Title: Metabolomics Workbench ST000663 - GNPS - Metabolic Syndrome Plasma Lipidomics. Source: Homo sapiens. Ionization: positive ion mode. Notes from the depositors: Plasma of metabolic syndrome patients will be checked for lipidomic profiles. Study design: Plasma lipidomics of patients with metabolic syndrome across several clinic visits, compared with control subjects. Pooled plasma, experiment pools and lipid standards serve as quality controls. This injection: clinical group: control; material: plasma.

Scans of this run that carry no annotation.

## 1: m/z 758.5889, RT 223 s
Small peaks (0-10%) at m/z 281.047, 341.010, 399.252, 545.351, 559.348, 678.382, 713.579, 739.242, 739.285.
Mid-size peaks (10-40%) at m/z 184.074, 713.535.
Big peaks (40-100%) at m/z 741.559.

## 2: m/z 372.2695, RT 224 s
Small peaks (0-10%) at m/z 165.068, 187.033, 260.154, 311.290.
Mid-size peaks (10-40%) at m/z 119.085, 220.126, 355.108.
Big peaks (40-100%) at m/z 235.148, 372.268.

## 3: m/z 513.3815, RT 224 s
Small peaks (0-10%) at m/z 71.087, 89.060, 271.260, 323.220, 453.297, 496.343, 496.363, 504.898.
Mid-size peaks (10-40%) at m/z 405.249, 460.267, 477.203, 495.219, 513.382.
Big peaks (40-100%) at m/z 504.870.

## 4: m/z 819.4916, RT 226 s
Small peaks (0-10%) at m/z 219.177, 759.358, 802.547.
Mid-size peaks (10-40%) at m/z 429.236, 524.280, 801.596, 819.501.
Big peaks (40-100%) at m/z 742.439, 802.591.

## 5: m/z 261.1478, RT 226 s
Small peaks (0-10%) at m/z 117.987, 177.045, 201.031.
Mid-size peaks (10-40%) at m/z 99.977, 116.990, 140.004, 141.001, 141.008, 158.993, 159.033, 160.000, 219.094, 261.144.
Big peaks (40-100%) at m/z 98.978.

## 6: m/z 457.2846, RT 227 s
Small peaks (0-10%) at m/z 303.175, 337.243, 394.964.
Mid-size peaks (10-40%) at m/z 155.028, 173.042, 275.090, 397.260.
Big peaks (40-100%) at m/z 323.226, 341.234, 397.297.

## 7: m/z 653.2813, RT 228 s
Small peaks (0-10%) at m/z 644.492.
Mid-size peaks (10-40%) at m/z 409.060, 485.074, 541.158, 597.206, 597.231, 644.456.
Big peaks (40-100%) at m/z 653.278.

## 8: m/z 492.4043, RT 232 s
Small peaks (0-10%) at m/z 483.361, 483.854.
Mid-size peaks (10-40%) at m/z 251.046, 307.109, 363.170, 419.232, 492.402.
Big peaks (40-100%) at m/z 102.128, 475.297.

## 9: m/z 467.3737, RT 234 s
Small peaks (0-10%) at m/z 97.100.
Mid-size peaks (10-40%) at m/z 57.074, 76.074, 83.091, 88.115, 149.021, 233.041, 362.959, 362.996, 405.183, 407.184.
Big peaks (40-100%) at m/z 207.230, 379.356, 391.289, 403.358, 421.364.

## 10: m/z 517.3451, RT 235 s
Small peaks (0-10%) at m/z 308.868, 323.229, 455.346, 473.372.
Mid-size peaks (10-40%) at m/z 457.280.
Big peaks (40-100%) at m/z 517.350.

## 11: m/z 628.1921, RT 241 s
Small peaks (0-10%) at m/z 207.031, 285.010, 297.082, 299.061, 593.155.
Mid-size peaks (10-40%) at m/z 223.063, 266.999, 281.051, 341.017, 429.087, 445.119.
Big peaks (40-100%) at m/z 355.069, 371.100, 628.193.

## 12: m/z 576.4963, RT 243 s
Small peaks (0-10%) at m/z 209.153, 447.347.
Mid-size peaks (10-40%) at m/z 541.463.
Big peaks (40-100%) at m/z 279.232, 559.471, 576.493.
